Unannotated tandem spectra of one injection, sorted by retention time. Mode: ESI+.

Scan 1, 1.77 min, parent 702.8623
strong (>30%): 226.952
medium (5-30%): 90.977 158.964 294.939 362.926 430.914

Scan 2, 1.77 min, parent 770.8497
strong (>30%): 226.951
medium (5-30%): 90.977 158.964 294.939 362.926 430.914

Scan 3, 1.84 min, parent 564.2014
strong (>30%): 250.080 337.111
medium (5-30%): 134.033

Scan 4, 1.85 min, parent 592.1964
strong (>30%): 250.080 365.106
medium (5-30%): 134.033 162.882 587.573

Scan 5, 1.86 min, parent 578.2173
strong (>30%): 148.048 264.096 337.111
medium (5-30%): 334.982
weak (<5%): 107.092 335.020 363.764 396.151

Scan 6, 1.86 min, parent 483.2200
strong (>30%): 126.066
medium (5-30%): 242.114 326.105 334.102
weak (<5%): 140.068 245.078 253.075 312.087 334.969 335.005 341.108

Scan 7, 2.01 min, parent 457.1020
strong (>30%): 339.075
medium (5-30%): 219.018 237.027 439.092 457.101
weak (<5%): 201.007 279.054 334.955 357.086

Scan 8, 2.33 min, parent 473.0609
strong (>30%): 219.018 355.034 373.044
medium (5-30%): 143.002 161.012 201.007 217.002 237.028 319.035 334.963 473.061
weak (<5%): 98.976 158.996 174.992 182.996 229.003 253.003 295.012

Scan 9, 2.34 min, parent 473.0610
strong (>30%): 219.018 355.034 373.044
medium (5-30%): 143.002 161.012 201.007 237.028 319.034 334.942 473.063
weak (<5%): 174.992 217.003 271.013 295.013 307.014 325.023 391.053 455.057

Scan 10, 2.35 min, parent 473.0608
strong (>30%): 219.018 355.033 373.044
medium (5-30%): 143.002 161.012 201.007 237.028 271.013 297.028 319.034 334.941 334.983 473.063
weak (<5%): 98.976 158.996 182.996 307.012 391.052

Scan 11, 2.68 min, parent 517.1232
strong (>30%): 339.075 471.118
medium (5-30%): 219.018 237.028 334.967
weak (<5%): 51.931 61.971 82.930 129.106 158.997 164.878 201.008 335.005 357.086 517.123

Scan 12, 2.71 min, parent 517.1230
strong (>30%): 339.075 471.118
medium (5-30%): 219.018 237.027
weak (<5%): 158.996 201.007 351.062 357.086 517.123

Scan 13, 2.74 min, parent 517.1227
strong (>30%): 339.075 471.118
medium (5-30%): 219.018 237.027
weak (<5%): 201.008 351.059 357.087 517.122

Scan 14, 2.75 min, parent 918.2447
strong (>30%): 287.992 354.040
medium (5-30%): 215.971 275.992 289.001 294.020 299.993 318.004 324.029 330.004 336.029 348.014 355.048 486.081 747.608
weak (<5%): 252.009 366.024 378.026

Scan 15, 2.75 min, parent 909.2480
strong (>30%): 339.020 369.030
medium (5-30%): 266.997 278.998 297.010 309.009 315.034 321.009 333.045 345.046 351.055 357.030 363.056 387.053 441.067 459.079 477.087 746.385

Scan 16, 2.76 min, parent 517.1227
strong (>30%): 339.075 471.118
medium (5-30%): 219.018 237.028 517.123
weak (<5%): 158.997 201.008 279.054 351.061 357.085

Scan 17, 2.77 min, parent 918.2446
strong (>30%): 354.040
medium (5-30%): 252.008 275.993 287.991 289.004 294.020 324.028 336.026 348.013 355.048 366.027 486.083 487.092
weak (<5%): 83.114 330.003 340.720

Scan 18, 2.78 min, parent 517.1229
strong (>30%): 339.075 471.118
medium (5-30%): 219.017 237.027 357.085 517.123
weak (<5%): 201.007 279.054 351.060

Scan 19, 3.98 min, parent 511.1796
strong (>30%): 511.179
medium (5-30%): 82.926 151.038 334.921 334.958
weak (<5%): 58.084 113.927 335.021

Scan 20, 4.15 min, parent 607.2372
strong (>30%): 607.237
medium (5-30%): 189.052 334.907 334.948 445.185
weak (<5%): 82.932 94.873 101.019 129.086 296.190 303.222 400.440

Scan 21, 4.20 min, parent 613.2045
strong (>30%): 301.119 613.203
medium (5-30%): 334.940 335.073 451.153
weak (<5%): 170.220 179.148 334.905 334.973 472.243

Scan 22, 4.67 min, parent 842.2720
strong (>30%): 313.107 397.128
medium (5-30%): 229.050 282.090 334.914 334.949 461.494 661.813
weak (<5%): 71.046 90.112 93.066 171.137 580.205

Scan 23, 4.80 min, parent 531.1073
strong (>30%): 474.085 485.102 531.106
medium (5-30%): 52.996 68.946 98.042 154.811 155.070 177.089 178.154 179.034 207.100 220.059 283.065 334.950 338.794 355.992 460.071

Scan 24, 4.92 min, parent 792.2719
strong (>30%): 247.060 385.128
medium (5-30%): 177.055 203.071 211.061 334.912 334.945 334.980 399.107 490.028 650.941 651.053
weak (<5%): 181.779 274.203 622.721

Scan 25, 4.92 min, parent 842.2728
strong (>30%): 313.107 397.128
medium (5-30%): 229.050 282.089
weak (<5%): 298.084 338.116 353.138 379.118

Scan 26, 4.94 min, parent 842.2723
strong (>30%): 313.107 397.128
medium (5-30%): 229.050 282.089
weak (<5%): 181.086 298.083 338.115 339.123 353.138 379.118

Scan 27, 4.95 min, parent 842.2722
strong (>30%): 313.107 397.128
medium (5-30%): 229.050 282.089
weak (<5%): 181.086 339.123 353.139 379.117

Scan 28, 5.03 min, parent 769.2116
strong (>30%): 461.087 597.139
medium (5-30%): 167.071 308.104 323.092 377.066 443.078 445.093 531.131 537.118 539.135 551.135 569.146 571.158 615.146 723.207
weak (<5%): 553.151 751.201

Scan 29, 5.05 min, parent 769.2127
strong (>30%): 461.087 597.140
medium (5-30%): 377.066 443.075 531.129 539.135 551.137 569.144 571.158 723.211
weak (<5%): 307.097 308.104 323.091 336.099 445.092 537.119 615.149 751.204

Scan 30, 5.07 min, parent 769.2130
strong (>30%): 461.087
medium (5-30%): 337.106 377.066 443.077 461.148 479.368 524.368 531.128 539.135 569.145 571.163 597.140 723.203
weak (<5%): 69.961 210.951 271.770 495.570 751.205

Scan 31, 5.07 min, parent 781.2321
strong (>30%): 781.232
medium (5-30%): 196.088 235.098 371.153 422.097 619.181 729.017

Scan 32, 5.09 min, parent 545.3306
strong (>30%): 545.330
medium (5-30%): 442.096
weak (<5%): 85.029 93.082 137.058 328.066 329.060 340.064 373.048 383.113 391.060 424.086 443.092 488.104 499.118 527.112

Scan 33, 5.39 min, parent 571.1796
strong (>30%): 571.179
medium (5-30%): 202.816 334.935 334.973 409.126
weak (<5%): 445.333 544.299

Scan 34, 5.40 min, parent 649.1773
strong (>30%): 383.112 401.124
medium (5-30%): 85.029 334.964
weak (<5%): 84.989 87.111 109.029 127.039 142.988 330.790 456.758 515.955

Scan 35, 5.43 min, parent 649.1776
strong (>30%): 383.113 401.123
medium (5-30%): 127.039 153.018 257.081 334.951 334.991
weak (<5%): 82.926 85.029 231.101 351.087 369.094 453.334 582.735

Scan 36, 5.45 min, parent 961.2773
strong (>30%): 247.060 385.128 397.128 399.107 645.160
medium (5-30%): 145.065 153.055 173.060 189.054 203.071 261.075 334.961 335.000 559.180 609.136 613.133 627.150 746.322

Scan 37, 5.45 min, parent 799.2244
strong (>30%): 247.060 385.127 397.128 399.107 645.157
medium (5-30%): 145.065 153.055 173.060 189.054 203.071 222.879 261.076 273.293 299.693 609.132 613.132 670.865 747.507

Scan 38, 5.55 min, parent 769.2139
strong (>30%): 461.087
medium (5-30%): 377.067 401.680 443.080 527.669 531.128 569.142 571.163 597.142 653.740
weak (<5%): 177.965 249.828

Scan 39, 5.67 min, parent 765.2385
strong (>30%): 335.010 765.238
medium (5-30%): 102.071 148.907 216.155 274.147 365.119 406.101 603.187 718.321 746.405
weak (<5%): 53.948

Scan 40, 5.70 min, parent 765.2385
strong (>30%): 765.237
medium (5-30%): 334.980 335.018 406.101 549.655 603.183 746.416

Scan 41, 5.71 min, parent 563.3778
strong (>30%): 177.088 207.099 223.130 253.141 283.151
medium (5-30%): 193.120 329.195 334.980 335.015 335.097 374.181 383.109 545.581
weak (<5%): 62.053 90.021 119.918 134.097 186.171

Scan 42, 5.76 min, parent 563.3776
strong (>30%): 177.089 207.099 223.131 253.141
medium (5-30%): 131.107 177.112 193.120 223.151 263.095 283.150 329.194 334.966 335.012 351.059 383.116 428.095 437.101 543.578

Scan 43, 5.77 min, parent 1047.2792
strong (>30%): 247.060 385.128 645.161
medium (5-30%): 203.071 335.007 397.128 399.108 609.139 613.134 627.149
weak (<5%): 151.039 173.060 338.117 349.108 366.111 384.121 411.107 647.159

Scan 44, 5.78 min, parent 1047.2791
strong (>30%): 247.060 385.129 645.161
medium (5-30%): 153.055 203.070 397.129 399.108 609.141 627.146 746.386
weak (<5%): 177.055 189.055 334.995 335.036 366.109 367.118 411.108 613.134

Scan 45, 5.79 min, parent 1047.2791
strong (>30%): 247.061 385.128 645.162
medium (5-30%): 122.074 177.056 189.056 203.071 314.077 335.029 397.127 399.108 447.701 609.140 613.132 746.444
weak (<5%): 107.874 156.971 315.147

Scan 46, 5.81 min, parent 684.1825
strong (>30%): 203.070 231.065 399.144 635.165
medium (5-30%): 135.044 157.065 173.060 187.076 204.073 232.069 350.114 381.132 400.148 401.150 497.112 617.155 659.167 677.176

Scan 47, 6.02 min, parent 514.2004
strong (>30%): 514.200
medium (5-30%): 335.037
weak (<5%): 82.888 87.042 138.055 154.088 180.212 227.085 239.173 251.125 511.546

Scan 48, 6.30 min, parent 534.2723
strong (>30%): 534.271
medium (5-30%): 82.941 335.086 336.882 476.232

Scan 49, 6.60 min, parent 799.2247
strong (>30%): 203.070 247.061 385.129 397.130 399.108
medium (5-30%): 145.065 151.039 153.054 173.060 189.055 261.076 335.136 423.791 494.412 609.140 627.154 645.156 746.426

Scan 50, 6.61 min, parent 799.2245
strong (>30%): 203.071 247.060 385.131 397.129 399.108
medium (5-30%): 145.065 153.054 173.060 189.056 201.055 261.076 335.041 397.089 439.977 613.137 627.146 645.160 746.384

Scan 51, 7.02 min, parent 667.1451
strong (>30%): 153.018 229.086 257.044 287.056 321.075 349.071 351.086 381.097
medium (5-30%): 195.029 201.091 335.044 335.090 350.078 353.101 366.073 383.112 515.135 667.144

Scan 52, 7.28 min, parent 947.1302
strong (>30%): 273.040 301.034 302.043 303.050 317.066 345.060 603.077
medium (5-30%): 153.018 285.040 313.034 314.042 346.068 347.076 357.060 585.066 629.095 795.117 947.131

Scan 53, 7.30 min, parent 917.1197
strong (>30%): 273.039 287.055 301.035 302.042 303.050 315.050 316.058 603.076
medium (5-30%): 153.019 285.039 313.034 317.064 327.049 585.065 599.082 765.112 917.124
weak (<5%): 627.075

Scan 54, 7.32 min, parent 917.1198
strong (>30%): 273.039 301.035 302.042 303.049 315.050 316.058 603.079
medium (5-30%): 153.018 247.722 285.041 287.056 313.035 317.065 327.050 585.064 599.081 765.105 917.119

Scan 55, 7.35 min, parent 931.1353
strong (>30%): 257.044 287.055 317.066 345.061 587.082 779.124 931.135
medium (5-30%): 153.018 273.039 285.039 286.047 301.034 302.042 313.034 346.068 347.075 569.070 629.093

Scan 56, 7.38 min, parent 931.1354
strong (>30%): 257.045 287.055 316.057 317.066 345.060 587.087 779.123 931.138
medium (5-30%): 285.039 286.047 301.034 313.034 315.050 347.076 617.094 629.090 670.532 746.469

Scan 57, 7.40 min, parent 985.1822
strong (>30%): 153.018 273.039 301.034 302.042 303.050 311.055 351.086 383.113 603.077
medium (5-30%): 73.065 299.055 310.047 313.034 323.091 352.094 395.113 585.066 833.173

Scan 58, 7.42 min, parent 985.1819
strong (>30%): 153.018 273.039 301.034 302.042 303.049 351.087 383.113 603.078
medium (5-30%): 73.065 299.055 310.048 311.055 313.035 323.091 352.094 385.128 395.113 585.062

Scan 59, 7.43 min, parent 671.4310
strong (>30%): 671.432
medium (5-30%): 257.045 258.048 259.050 286.047 287.054 288.058 289.061 300.059 311.052 312.057 352.091 353.095 384.115 385.119 553.331
weak (<5%): 329.063 351.086

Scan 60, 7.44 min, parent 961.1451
strong (>30%): 167.034 287.055 317.066 345.061
medium (5-30%): 273.040 301.034 302.041 303.050 313.034 315.049 316.058 346.068 347.077 357.061 617.091 629.090 795.117 961.141

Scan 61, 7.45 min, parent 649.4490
strong (>30%): 177.088 193.120 207.099 223.130 253.141
medium (5-30%): 269.172 299.183
weak (<5%): 59.050 131.107 251.124 283.151 297.167 369.225

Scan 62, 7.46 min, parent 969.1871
strong (>30%): 257.044 286.047 287.055 351.087 383.113 587.083
medium (5-30%): 73.065 153.018 273.040 285.039 299.055 301.035 302.042 310.047 311.055 313.035 352.094 395.113

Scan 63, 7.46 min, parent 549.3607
strong (>30%): 163.073 177.088 207.099 223.130 253.141
medium (5-30%): 179.104 193.120 209.115 239.125 269.136 283.152 315.178 369.224
weak (<5%): 59.050 131.107 251.125 255.156 293.172

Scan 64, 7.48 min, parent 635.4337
strong (>30%): 177.088 179.104 193.120 207.099 223.130 253.141
medium (5-30%): 59.050 131.107 163.073 209.115 239.125 285.167
weak (<5%): 251.124 255.156 269.138 269.168 325.197 369.226

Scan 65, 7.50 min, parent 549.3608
strong (>30%): 163.073 177.088 207.099 223.130 253.141
medium (5-30%): 179.104 193.120 209.115 239.125 269.136 283.151 315.178 369.223
weak (<5%): 59.050 131.107 251.126 255.156 325.197

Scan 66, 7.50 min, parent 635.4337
strong (>30%): 177.088 179.104 193.120 207.099 223.130 253.141
medium (5-30%): 163.073 209.115 239.125
weak (<5%): 59.050 131.107 251.124 255.157 285.168 293.172 325.199 339.214 369.224

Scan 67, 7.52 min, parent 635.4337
strong (>30%): 177.088 193.120 207.099 223.130 253.141
medium (5-30%): 131.107 163.073 179.104 209.115 239.125 369.224
weak (<5%): 251.126 255.157 285.168 293.172 297.167 325.199 339.213

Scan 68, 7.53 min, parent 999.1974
strong (>30%): 167.034 287.055 311.055 315.050 316.058 317.066 351.086 383.112 617.093
medium (5-30%): 153.018 273.039 299.055 302.042 303.050 310.048 313.035 352.094 395.113

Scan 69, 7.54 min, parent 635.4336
strong (>30%): 177.088 193.120 207.099 223.130 253.141
medium (5-30%): 163.073 179.104 209.115 239.125
weak (<5%): 59.050 131.107 251.125 255.156 285.166 293.173 325.199 339.214 369.225

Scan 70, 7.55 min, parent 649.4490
strong (>30%): 177.088 193.120 207.099 223.130 253.141
medium (5-30%): 131.107 269.172 299.183 369.224
weak (<5%): 59.050 251.126 283.152 297.169 339.215

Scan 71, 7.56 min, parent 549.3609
strong (>30%): 163.073 177.089 207.099 223.130 253.141
medium (5-30%): 135.081 179.104 193.120 209.115 239.125 269.136 283.152 315.178 369.224
weak (<5%): 59.050 131.107 251.124 325.200

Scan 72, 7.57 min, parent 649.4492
strong (>30%): 177.088 193.120 207.099 223.130 253.141
medium (5-30%): 269.172 299.182 369.225
weak (<5%): 59.050 131.107 251.126 283.152 297.168 339.215

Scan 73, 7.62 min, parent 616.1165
strong (>30%): 330.071 616.117
medium (5-30%): 287.054 288.059 301.071 302.074 329.065 331.078
weak (<5%): 257.044 258.047 286.048 332.085 336.261 337.268 341.066 342.070 597.479 598.483

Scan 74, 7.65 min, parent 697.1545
strong (>30%): 285.040 314.042 315.050 351.086 383.113
medium (5-30%): 153.018 271.059 299.056 310.045 311.056 313.034 323.092 327.051 352.093 433.252 579.348 641.092 678.634

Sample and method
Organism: Podophyllum peltatum
Mass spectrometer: Orbitrap Fusion
Study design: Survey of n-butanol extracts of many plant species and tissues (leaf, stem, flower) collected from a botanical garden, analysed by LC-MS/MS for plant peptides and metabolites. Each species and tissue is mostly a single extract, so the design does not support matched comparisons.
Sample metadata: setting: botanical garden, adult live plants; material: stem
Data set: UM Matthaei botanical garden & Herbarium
